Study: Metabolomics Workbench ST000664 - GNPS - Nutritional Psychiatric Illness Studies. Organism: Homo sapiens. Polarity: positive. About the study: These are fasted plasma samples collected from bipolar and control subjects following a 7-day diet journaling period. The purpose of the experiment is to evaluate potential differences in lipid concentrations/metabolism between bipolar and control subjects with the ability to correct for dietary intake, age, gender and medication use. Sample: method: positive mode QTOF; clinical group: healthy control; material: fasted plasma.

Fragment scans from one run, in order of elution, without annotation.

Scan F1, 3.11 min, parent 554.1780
major: m/z 223.064 266.998 281.052 355.072 371.103
moderate: m/z 207.031 297.078 341.020 519.137 537.149 554.179
minor: m/z 73.050 225.044 285.010 299.058 419.189 420.190 429.095 537.438

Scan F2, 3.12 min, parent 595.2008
major: m/z 59.063 401.193 559.466 560.474 578.487 595.195
moderate: m/z 239.005 392.358 406.359 441.148 464.375 515.389 523.464 524.443 535.206 535.276 542.473 577.485
minor: m/z 152.988 161.131 195.039 217.023 245.226 279.232 280.229 297.250 311.259 315.245 321.216 403.220 437.397 441.166 448.359 458.025 471.168 521.193

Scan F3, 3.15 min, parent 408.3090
major: m/z 221.175 250.178 266.175 406.296 408.309
moderate: m/z 81.019 94.028 149.021 150.088 164.105 178.121 192.137 195.121 206.150 220.164 222.182 248.163 362.304 391.285 391.342
minor: m/z 89.063 133.086 136.074 151.095 167.034 236.160 249.168 294.169 373.301

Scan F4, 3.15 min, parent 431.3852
major: m/z 195.035 237.084 244.187 321.216 431.384
moderate: m/z 59.061 116.966 173.134 193.157 228.197 312.299 371.066
minor: m/z 59.066 163.141 191.147 209.151 211.168 226.177 310.979 373.122 395.247 414.356 414.365

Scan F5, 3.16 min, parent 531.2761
major: m/z 119.086 531.275
moderate: m/z 133.064 263.128 397.201 411.179
minor: m/z 91.057 117.071 135.081 235.146 243.102 279.124 307.116 529.570

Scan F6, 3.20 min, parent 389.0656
major: m/z 116.968 195.036
moderate: m/z 371.055 389.065
minor: m/z 134.978

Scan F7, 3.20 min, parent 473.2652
major: m/z 59.062 195.035 473.263
moderate: m/z 116.965 116.972 237.088 279.090
minor: m/z 88.078 134.976 279.110 376.839 390.978

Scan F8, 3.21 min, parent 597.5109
major: m/z 319.229 561.478 562.491 579.501 580.503
moderate: m/z 59.063 165.090 171.125 195.035 245.229 263.247 280.237 281.257 299.252 301.219 307.263 317.270 319.222 377.393 403.306 404.358 404.368 535.217 535.297 537.284 544.474 561.499
minor: m/z 97.103 123.115 185.118 218.194 419.353 429.372 445.311 473.194 544.492

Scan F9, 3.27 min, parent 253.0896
major: m/z 59.063 116.968 195.036
moderate: m/z 253.089
minor: m/z 134.978 152.989

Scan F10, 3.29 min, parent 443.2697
major: m/z 309.210 323.225 341.236 383.246 443.266
moderate: m/z 327.224 401.263
minor: m/z 324.228 359.244

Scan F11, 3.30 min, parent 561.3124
major: m/z 217.018 561.311
moderate: m/z 367.283

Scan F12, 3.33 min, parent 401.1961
major: m/z 401.195
moderate: m/z 289.072 312.297 323.222
minor: m/z 59.060 141.050 189.016 207.142 289.059 311.293 341.239 383.248

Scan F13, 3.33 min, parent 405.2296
major: m/z 405.228
moderate: m/z 131.069 195.039 314.272 323.223 327.291 363.216
minor: m/z 59.063 97.102 388.323

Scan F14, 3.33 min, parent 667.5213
major: m/z 323.226 607.497 667.516
moderate: m/z 309.211 327.223 341.233 383.251 625.504
minor: m/z 323.141 383.235 473.370 607.234 665.381

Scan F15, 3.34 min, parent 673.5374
major: m/z 329.242 673.531
moderate: m/z 367.283
minor: m/z 389.263 613.519

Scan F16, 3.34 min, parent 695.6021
major: m/z 351.307 411.043 580.537 695.602
moderate: m/z 59.061 217.017 350.293
minor: m/z 184.073 329.239 350.197 411.067

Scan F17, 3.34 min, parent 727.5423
major: m/z 443.265 607.496 667.519
moderate: m/z 309.212 323.227 341.238 383.248 727.544
minor: m/z 327.222 625.513 668.520

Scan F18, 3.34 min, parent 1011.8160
major: m/z 667.515 1011.811
moderate: m/z 309.217 685.523 727.538 951.793
minor: m/z 327.217 635.503 727.469 727.593

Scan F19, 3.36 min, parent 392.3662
major: m/z 59.063 149.023 150.030 195.041 234.204 351.313 392.368
moderate: m/z 57.073 113.059 167.025 351.298 357.289
minor: m/z 204.186

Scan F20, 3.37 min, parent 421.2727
major: m/z 112.999 169.027 421.273
moderate: m/z 59.062 195.039 253.251 256.953
minor: m/z 97.101 257.011 309.202 314.008 323.230 338.962

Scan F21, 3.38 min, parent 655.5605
major: m/z 582.240 582.263 638.306 655.561
moderate: m/z 526.185 581.247
minor: m/z 59.062 367.282 461.247 525.174

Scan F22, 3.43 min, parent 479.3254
major: m/z 59.062 479.320
minor: m/z 195.033 323.229 443.274

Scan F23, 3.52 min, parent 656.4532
major: m/z 639.313 639.426 656.450
moderate: m/z 583.250 583.361
minor: m/z 219.176 596.411 638.319

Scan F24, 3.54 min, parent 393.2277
major: m/z 59.063 149.022 150.028 151.031 332.874 393.225
moderate: m/z 115.079 151.025 376.253

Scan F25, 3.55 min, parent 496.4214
major: m/z 89.061 184.072 283.179 479.394 496.428
moderate: m/z 104.106 125.000 133.085 293.283 313.279
minor: m/z 177.105

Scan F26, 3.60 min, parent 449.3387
major: m/z 59.063 432.342 449.340
moderate: m/z 195.035 255.003 342.309 414.331 431.023
minor: m/z 116.967 129.053 273.016 341.307 356.077 367.277 387.308 396.315

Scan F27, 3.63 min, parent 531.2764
major: m/z 119.086 531.273
moderate: m/z 133.065 397.200 411.184
minor: m/z 135.078 235.149 243.106 261.112 263.124 279.125 307.119 337.109 337.141 411.053 427.015

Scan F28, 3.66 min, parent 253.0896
major: m/z 59.063 116.968 195.036
moderate: m/z 253.090
minor: m/z 134.978 152.990

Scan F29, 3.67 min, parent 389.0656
major: m/z 116.968 195.036
moderate: m/z 371.055 389.064
minor: m/z 134.978

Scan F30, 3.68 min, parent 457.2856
major: m/z 323.226 457.284
moderate: m/z 341.236 397.258
minor: m/z 379.249 396.990 415.277

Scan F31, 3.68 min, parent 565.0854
major: m/z 195.038 371.055
moderate: m/z 310.998 329.005 565.091
minor: m/z 116.968 268.943

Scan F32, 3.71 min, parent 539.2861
major: m/z 405.230 479.264 539.291
moderate: m/z 213.005 381.307
minor: m/z 423.232 423.275

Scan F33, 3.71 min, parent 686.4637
major: m/z 279.121 445.185 501.245 686.471
moderate: m/z 219.173 310.317 335.192 557.302
minor: m/z 311.310 335.165 343.011 429.081 557.321 557.339

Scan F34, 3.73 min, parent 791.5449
major: m/z 681.534 755.571 791.547
moderate: m/z 323.226 397.263 415.275 433.241 663.525
minor: m/z 184.074 185.071 267.271 285.279 341.238 341.306 359.316 433.291 451.247 489.306 773.559

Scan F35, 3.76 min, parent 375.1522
major: m/z 214.190 267.269 341.298 359.319
minor: m/z 59.061

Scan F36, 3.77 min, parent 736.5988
major: m/z 341.305 342.309 343.312 359.316 360.320 361.323 376.342 377.345 378.290 378.348 557.445
moderate: m/z 245.160 267.269 268.273 323.227 415.273 736.600
minor: m/z 223.050 269.277 285.281 378.794 557.947

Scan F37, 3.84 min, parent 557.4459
major: m/z 323.228 378.291 557.445
moderate: m/z 223.050 245.160 415.273
minor: m/z 131.003 341.237 341.308

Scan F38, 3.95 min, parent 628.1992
major: m/z 223.064 267.000 281.053 355.070 371.102 445.122 628.193
moderate: m/z 207.031 297.085 341.019 429.088 593.168 611.172
minor: m/z 73.049 221.081 225.044 241.071 268.980 285.009 299.057 359.025 389.110 474.198 568.303

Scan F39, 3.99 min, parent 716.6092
major: m/z 358.309 381.298
moderate: m/z 699.232 716.613
minor: m/z 503.312

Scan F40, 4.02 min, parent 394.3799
major: m/z 59.062 394.380
moderate: m/z 195.124 377.324
minor: m/z 133.088 149.025 151.095 232.982 293.000 293.020 377.265
